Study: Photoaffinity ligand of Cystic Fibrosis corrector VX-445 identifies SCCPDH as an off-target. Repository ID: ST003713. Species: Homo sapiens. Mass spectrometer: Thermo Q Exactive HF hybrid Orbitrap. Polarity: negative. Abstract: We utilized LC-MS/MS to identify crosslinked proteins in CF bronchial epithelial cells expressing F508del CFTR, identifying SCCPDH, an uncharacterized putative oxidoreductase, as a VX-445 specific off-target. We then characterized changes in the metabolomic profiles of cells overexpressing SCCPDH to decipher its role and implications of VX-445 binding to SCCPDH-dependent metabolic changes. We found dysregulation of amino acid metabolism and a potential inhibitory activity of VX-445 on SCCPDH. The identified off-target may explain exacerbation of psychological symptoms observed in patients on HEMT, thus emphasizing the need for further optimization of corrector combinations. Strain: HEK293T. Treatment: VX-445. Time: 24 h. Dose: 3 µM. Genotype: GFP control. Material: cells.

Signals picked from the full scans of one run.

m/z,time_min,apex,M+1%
107.025,18.55,6.1e4,-
121.040,18.56,3.9e4,-
134.046,18.59,7.1e4,-
146.965,18.60,8.4e4,-
104.025,18.62,4.7e4,-
106.041,18.62,5.8e4,-
134.047,18.63,7.6e4,-
89.024,18.64,1.9e5,-
146.965,18.69,8.8e4,-
134.047,18.69,6.5e4,-
90.010,18.70,5.5e4,-
106.041,18.71,8.6e4,-
104.025,18.73,4.7e4,-
174.956,18.75,1.7e5,-
90.010,18.75,6.0e4,-
134.047,18.76,6.8e4,-
146.965,18.77,8.3e4,-
90.010,18.78,6.4e4,-
132.867,18.78,1.1e5,-
146.965,18.80,9.1e4,-
134.047,18.82,6.7e4,-
89.024,18.87,1.9e5,-
90.010,18.87,6.2e4,-
107.025,18.87,6.1e4,-
121.040,18.87,3.8e4,-
174.956,18.89,1.8e5,-
132.867,18.89,1.3e5,-
146.965,18.89,9.0e4,-
134.047,18.89,7.2e4,-
190.928,18.90,5.3e4,-
134.046,18.92,6.4e4,-
132.867,18.93,1.2e5,-
90.010,18.95,5.5e4,-
106.041,18.96,7.4e4,-
78.959,18.96,8.2e4,-
190.928,18.96,5.7e4,-
90.010,18.96,5.3e4,-
109.040,19.01,4.3e4,7
104.025,19.04,4.7e4,-
89.024,19.05,1.9e5,-
132.867,19.05,1.3e5,-
78.959,19.05,8.4e4,-
91.030,19.05,3.6e4,-
174.956,19.06,1.7e5,-
190.928,19.09,5.7e4,-
96.970,19.10,2.2e5,-
146.965,19.10,8.7e4,-
134.046,19.10,7.1e4,-
146.965,19.14,8.8e4,-
78.959,19.18,8.1e4,-
132.867,19.19,1.2e5,-
78.959,19.19,8.3e4,-
134.047,19.20,6.6e4,-
146.965,19.25,9.1e4,-
134.046,19.25,6.6e4,-
78.959,19.25,8.0e4,-
132.867,19.28,1.3e5,-
90.010,19.28,5.9e4,-
96.970,19.33,2.2e5,-
89.024,19.37,1.8e5,-
190.928,19.37,5.4e4,-
90.010,19.40,5.2e4,-
146.965,19.41,8.5e4,-
89.024,19.44,1.8e5,-
132.867,19.44,1.1e5,-
134.047,19.45,7.0e4,-
104.025,19.45,4.4e4,-
96.970,19.46,2.2e5,-
146.965,19.46,9.2e4,-
90.010,19.46,5.8e4,-
132.867,19.47,1.2e5,-
107.025,19.48,6.1e4,-
174.956,19.49,1.6e5,-
89.024,19.50,1.8e5,-
78.959,19.50,7.8e4,-
134.046,19.50,6.5e4,-
96.970,19.51,2.1e5,-
90.010,19.53,6.2e4,-
89.024,19.54,1.9e5,-
107.025,19.55,5.9e4,-
78.959,19.56,8.1e4,-
96.970,19.56,2.1e5,-
174.956,19.56,1.6e5,-
134.047,19.58,7.2e4,-
78.959,19.59,7.6e4,-
134.046,19.60,6.5e4,-
89.024,19.61,1.8e5,-
174.956,19.61,1.6e5,-
134.047,19.62,6.6e4,-
96.970,19.65,2.1e5,-
107.025,19.65,5.4e4,-
89.024,19.67,1.8e5,-
134.047,19.69,6.3e4,-
134.047,19.70,6.6e4,-
96.970,19.71,2.1e5,-
90.010,19.77,5.2e4,-
146.965,19.79,8.9e4,-
107.025,19.81,5.7e4,-
78.959,19.81,7.7e4,-
134.047,19.82,6.5e4,-
96.970,19.83,2.1e5,-
134.047,19.86,6.7e4,-
90.010,19.86,5.4e4,-
89.024,19.87,1.8e5,-
106.041,19.88,6.8e4,-
95.025,19.88,3.8e4,-
134.047,19.90,6.9e4,-
90.010,19.90,5.9e4,5
190.928,19.93,4.8e4,-
78.959,19.93,8.1e4,-
107.025,19.93,5.8e4,-
146.965,19.94,9.2e4,-
96.970,19.94,2.1e5,-
104.025,19.95,4.6e4,-
116.928,19.96,3.9e4,-
190.928,19.98,5.0e4,-
134.047,20.02,6.8e4,-
107.025,20.02,5.7e4,-
146.965,20.03,9.5e4,-
174.956,20.06,1.5e5,-
107.025,20.09,6.2e4,-
96.970,20.09,2.1e5,-
90.010,20.09,5.2e4,-
89.024,20.12,1.9e5,-
134.047,20.15,6.8e4,-
91.030,20.16,3.5e4,-
174.956,20.16,1.5e5,-
134.046,20.16,6.7e4,-
109.040,20.16,4.6e4,-
89.024,20.17,1.8e5,-
90.010,20.17,5.8e4,-
164.956,20.19,4.1e4,-
146.965,20.20,9.7e4,-
96.970,20.21,2.1e5,-
89.025,20.23,1.7e5,-
116.928,20.25,4.1e4,-
89.024,20.28,1.9e5,-
174.956,20.28,1.5e5,-
91.030,20.31,2.8e4,-
96.970,20.32,2.1e5,-
132.867,20.35,1.1e5,-
190.928,20.36,5.2e4,-
134.046,20.38,6.7e4,-
132.867,20.38,1.2e5,-
146.965,20.42,9.3e4,-
90.010,20.42,5.5e4,-
132.867,20.45,1.2e5,-
78.959,20.49,7.2e4,-
96.970,20.49,2.0e5,-
134.047,20.53,6.7e4,-
91.030,20.55,3.3e4,-
96.970,20.56,2.0e5,-
132.867,20.58,1.1e5,-
107.024,20.63,5.1e4,-
132.867,20.65,1.2e5,-
134.047,20.65,7.3e4,-
146.965,20.67,9.5e4,-
94.995,20.69,2.3e4,-
107.025,20.71,5.5e4,-
89.024,20.72,1.9e5,-
90.010,20.79,5.5e4,-
78.959,20.83,7.5e4,-
174.956,20.87,1.4e5,-
134.046,20.89,6.1e4,-
96.969,20.90,1.9e5,-
96.970,20.93,1.9e5,-
132.867,20.94,1.2e5,-
96.970,21.00,1.9e5,-
89.024,21.03,1.8e5,-
106.040,21.05,1.1e5,-
146.965,21.12,9.5e4,-
132.867,21.23,1.2e5,-
134.047,21.23,7.0e4,-
78.959,21.24,6.9e4,-
96.970,21.24,1.9e5,-
89.024,21.25,2.0e5,-
132.867,21.32,1.1e5,-
89.024,21.35,1.7e5,-
132.867,21.35,1.1e5,-
106.041,21.37,8.7e4,-
90.010,21.37,5.6e4,-
96.970,21.41,1.9e5,-
96.970,21.48,1.8e5,-
132.867,21.48,1.1e5,-
134.047,21.48,6.8e4,8
164.956,21.49,4.2e4,-
132.867,21.57,1.1e5,-
134.047,21.61,6.8e4,-
96.970,21.61,1.8e5,-
96.970,21.65,1.9e5,-
89.024,21.66,1.7e5,-
146.965,21.66,9.3e4,-
89.024,21.71,1.7e5,-
132.867,21.74,1.1e5,-
96.970,21.74,1.8e5,-
146.965,21.78,9.3e4,-
89.024,21.78,1.8e5,-
89.024,21.86,1.8e5,-
78.959,21.90,7.0e4,-
78.959,21.94,6.7e4,-
89.024,22.16,1.8e5,-
254.927,22.19,2.3e4,-
146.965,22.27,9.5e4,-
96.970,22.47,1.7e5,-
89.024,22.55,1.7e5,-
89.024,22.68,1.7e5,-
96.970,22.72,1.6e5,-
146.965,22.74,9.5e4,-
106.041,22.96,8.7e4,-
106.041,23.40,9.1e4,-
96.970,23.41,1.5e5,-
96.970,23.62,1.5e5,-
89.024,23.63,1.7e5,-
106.041,23.70,1.1e5,-
106.041,24.09,1.1e5,-
89.024,24.14,1.7e5,-
106.041,24.23,1.2e5,-
106.041,24.73,1.6e5,-
106.041,24.87,1.6e5,-
106.041,24.95,1.4e5,5
106.041,25.00,1.4e5,5
106.041,25.49,1.3e5,5
106.041,25.59,1.5e5,-
106.040,25.67,1.3e5,-
106.041,26.02,1.0e5,5
106.041,26.12,1.3e5,-
106.041,26.27,1.3e5,-
106.040,26.53,2.2e5,5
83.025,26.53,3.2e4,-
89.024,26.67,1.5e5,3
106.041,26.71,1.0e5,-
94.995,26.72,3.0e4,-
106.041,26.78,1.3e5,-
106.040,26.88,1.1e5,-
106.040,26.92,1.6e5,-
106.040,27.19,2.1e5,-
136.862,27.24,2.3e4,-
94.995,27.34,3.1e4,-
89.024,27.48,1.5e5,-
106.041,27.50,1.6e5,-
106.041,27.62,1.9e5,6
106.041,27.80,1.9e5,-
106.041,27.87,1.3e5,-
106.041,28.04,1.6e5,-
106.041,28.17,1.7e5,-
106.041,28.23,2.1e5,-
83.025,28.33,3.5e4,-
106.041,28.43,1.5e5,-
106.040,28.68,1.9e5,-
134.894,28.69,3.3e4,-
106.041,28.72,8.5e4,-
106.040,28.76,2.2e5,-
106.040,28.84,1.5e5,-
106.041,28.90,2.1e5,-
106.041,29.04,1.2e5,-
106.041,29.15,1.7e5,-
106.041,29.29,1.6e5,-
106.040,29.48,1.6e5,5
107.036,29.64,2.3e4,-
83.025,29.65,2.7e4,-
106.041,29.74,1.4e5,-
106.041,29.91,1.9e5,-
